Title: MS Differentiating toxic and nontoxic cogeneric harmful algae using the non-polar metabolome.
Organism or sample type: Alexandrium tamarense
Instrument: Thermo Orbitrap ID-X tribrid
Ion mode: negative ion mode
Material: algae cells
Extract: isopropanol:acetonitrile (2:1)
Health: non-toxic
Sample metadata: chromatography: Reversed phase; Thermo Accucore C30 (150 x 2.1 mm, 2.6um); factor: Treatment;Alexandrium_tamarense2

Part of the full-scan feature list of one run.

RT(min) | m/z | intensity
6.39 | 851.641 | 2.0e5
6.40 | 1079.559 | 2.3e5
6.41 | 1978.144 | 2.6e5
6.41 | 1076.707 | 2.6e5
6.41 | 1080.561 | 2.5e5
6.41 | 1114.815 | 2.0e5
6.42 | 1071.715 | 4.3e5
6.42 | 1191.779 | 1.9e5
6.42 | 1001.542 | 1.7e5
6.43 | 815.626 | 1.0e6
6.43 | 170.833 | 3.3e5
6.43 | 1141.685 | 3.1e5
6.43 | 168.836 | 1.9e5
6.43 | 1094.801 | 1.9e5
6.44 | 773.630 | 9.6e5
6.44 | 1031.439 | 2.7e5
6.44 | 1254.793 | 2.7e5
6.44 | 843.672 | 2.5e5
6.44 | 911.684 | 2.2e5
6.44 | 801.652 | 1.7e5
6.44 | 805.597 | 1.6e5
6.45 | 1407.879 | 6.8e5
6.45 | 722.594 | 6.2e5
6.45 | 1025.586 | 5.5e5
6.45 | 719.532 | 5.4e5
6.45 | 1210.006 | 5.3e5
6.45 | 725.499 | 3.9e5
6.45 | 987.715 | 3.0e5
6.45 | 1236.005 | 2.7e5
6.45 | 677.645 | 2.1e5
6.45 | 935.699 | 1.8e5
6.45 | 647.634 | 1.8e5
6.45 | 173.435 | 1.7e5
6.45 | 823.646 | 6.0e5
6.45 | 1307.847 | 3.2e5
6.45 | 895.704 | 2.8e5
6.45 | 975.682 | 2.7e5
6.45 | 983.539 | 2.5e5
6.45 | 819.672 | 2.0e5
6.45 | 875.699 | 1.6e5
6.46 | 1001.506 | 1.0e6
6.46 | 927.469 | 6.5e5
6.46 | 613.505 | 6.4e5
6.46 | 849.662 | 5.7e5
6.46 | 1047.715 | 5.2e5
6.46 | 870.692 | 4.1e5
6.46 | 1236.021 | 4.0e5
6.46 | 973.666 | 3.1e5
6.46 | 1262.020 | 2.7e5
6.46 | 1208.029 | 2.6e5
6.46 | 1169.919 | 2.4e5
6.46 | 946.707 | 2.1e5
6.46 | 630.495 | 1.7e5
6.46 | 947.662 | 1.7e5
6.47 | 1455.913 | 7.2e5
6.47 | 943.688 | 2.7e5
6.47 | 713.528 | 2.4e5
6.47 | 1011.715 | 1.7e5
6.48 | 743.677 | 5.0e5
6.48 | 481.463 | 2.0e5
6.48 | 1101.729 | 2.0e5
6.48 | 174.956 | 1.7e5
6.49 | 869.688 | 6.1e5
6.49 | 851.677 | 6.0e5
6.49 | 1234.044 | 4.7e5
6.49 | 919.689 | 3.2e5
6.49 | 629.492 | 3.1e5
6.49 | 755.539 | 3.1e5
6.49 | 876.626 | 2.1e5
6.49 | 1077.756 | 1.9e5
6.49 | 593.082 | 1.7e5
6.50 | 825.640 | 5.0e5
6.50 | 705.677 | 4.7e5
6.50 | 1288.036 | 3.9e5
6.50 | 751.515 | 3.6e5
6.50 | 949.678 | 3.0e5
6.50 | 1062.065 | 2.6e5
6.50 | 543.504 | 2.3e5
6.51 | 809.575 | 6.0e5
6.51 | 1262.037 | 3.6e5
6.51 | 745.599 | 3.6e5
6.51 | 945.704 | 3.5e5
6.51 | 248.961 | 2.3e5
6.51 | 723.578 | 2.2e5
6.51 | 984.543 | 2.1e5
6.51 | 901.549 | 2.0e5
6.51 | 596.562 | 1.8e5
6.51 | 713.557 | 1.8e5
6.51 | 779.616 | 1.7e5
6.51 | 993.705 | 1.6e5
6.52 | 987.490 | 1.1e6
6.52 | 877.608 | 7.4e5
6.52 | 623.573 | 6.3e5
6.52 | 791.583 | 5.4e5
6.52 | 955.545 | 2.4e5
6.52 | 973.679 | 2.3e5
6.52 | 721.599 | 2.3e5
6.52 | 789.615 | 2.3e5
6.52 | 715.573 | 1.8e5
6.52 | 722.602 | 1.8e5
6.52 | 969.705 | 1.7e5
6.52 | 967.689 | 1.7e5
6.53 | 709.543 | 9.9e5
6.53 | 911.699 | 5.5e5
6.53 | 1100.749 | 4.1e5
6.53 | 947.720 | 3.5e5
6.53 | 1084.729 | 2.7e5
6.53 | 1099.714 | 2.3e5
6.53 | 173.436 | 1.9e5
6.54 | 885.683 | 1.1e6
6.54 | 675.666 | 8.8e5
6.54 | 961.638 | 5.5e5
6.54 | 345.104 | 3.5e5
6.54 | 921.704 | 3.5e5
6.54 | 835.590 | 3.0e5
6.54 | 960.642 | 2.3e5
6.54 | 708.547 | 2.3e5
6.54 | 1349.819 | 2.0e5
6.54 | 963.716 | 1.8e5
6.54 | 761.703 | 1.7e5
6.55 | 1396.350 | 8.1e5
6.55 | 299.099 | 6.3e5
6.55 | 733.543 | 4.9e5
6.55 | 293.176 | 4.9e5
6.55 | 1395.349 | 4.7e5
6.55 | 719.532 | 4.4e5
6.55 | 907.602 | 4.0e5
6.55 | 1469.929 | 2.5e5
6.55 | 763.719 | 2.3e5
6.55 | 757.693 | 2.2e5
6.55 | 563.540 | 2.0e5
6.55 | 732.547 | 1.8e5
6.55 | 1013.686 | 1.7e5
6.55 | 437.023 | 1.6e5
6.55 | 565.556 | 1.6e5
6.57 | 1075.746 | 2.1e5
6.57 | 667.879 | 2.0e5
6.57 | 876.380 | 1.8e5
6.57 | 487.020 | 1.8e5
6.57 | 405.071 | 1.8e5
6.57 | 168.836 | 1.8e5
6.57 | 605.551 | 3.5e5
6.57 | 1358.747 | 3.5e5
6.57 | 1013.730 | 1.7e5
6.58 | 710.594 | 4.1e5
6.58 | 961.714 | 2.8e5
6.58 | 681.615 | 2.0e5
6.60 | 1071.715 | 4.8e5
6.60 | 1205.896 | 3.0e5
6.61 | 997.699 | 4.4e5
6.61 | 955.581 | 3.2e5
6.62 | 987.490 | 8.1e5
6.62 | 866.339 | 7.2e5
6.62 | 1025.587 | 5.3e5
6.62 | 1123.747 | 4.9e5
6.62 | 1359.879 | 3.2e5
6.62 | 737.594 | 3.0e5
6.62 | 763.610 | 2.7e5
6.62 | 827.677 | 2.4e5
6.62 | 845.688 | 2.3e5
6.62 | 1051.710 | 1.7e5
6.62 | 1025.697 | 1.7e5
6.63 | 1061.451 | 6.7e5
6.63 | 170.833 | 2.9e5
6.63 | 859.667 | 2.8e5
6.63 | 921.720 | 1.9e5
6.63 | 761.594 | 1.8e5
6.64 | 1169.919 | 3.8e5
6.64 | 1372.763 | 2.7e5
6.64 | 1604.903 | 2.5e5
6.64 | 1269.826 | 2.2e5
6.64 | 898.691 | 1.8e5
6.65 | 851.677 | 8.8e5
6.65 | 1025.731 | 4.4e5
6.65 | 1149.763 | 2.9e5
6.65 | 1033.724 | 2.5e5
6.65 | 674.886 | 2.1e5
6.65 | 695.547 | 2.0e5
6.65 | 1005.597 | 1.8e5
6.65 | 1168.811 | 1.8e5
6.66 | 704.584 | 1.1e6
6.66 | 1073.731 | 8.6e5
6.66 | 777.662 | 3.1e5
6.66 | 989.686 | 1.7e5
6.67 | 1143.701 | 7.5e5
6.67 | 983.540 | 3.5e5
6.68 | 1078.710 | 3.7e5
6.68 | 989.731 | 2.9e5
6.68 | 1039.702 | 2.3e5
6.68 | 1151.777 | 2.1e5
6.68 | 197.808 | 1.7e5
6.69 | 733.708 | 2.2e5
6.69 | 1470.368 | 5.5e5
6.69 | 1039.747 | 5.4e5
6.69 | 1409.895 | 5.0e5
6.69 | 1469.367 | 3.6e5
6.69 | 231.932 | 2.4e5
6.69 | 924.707 | 1.8e5
6.70 | 1483.944 | 4.4e5
6.71 | 1359.879 | 5.1e5
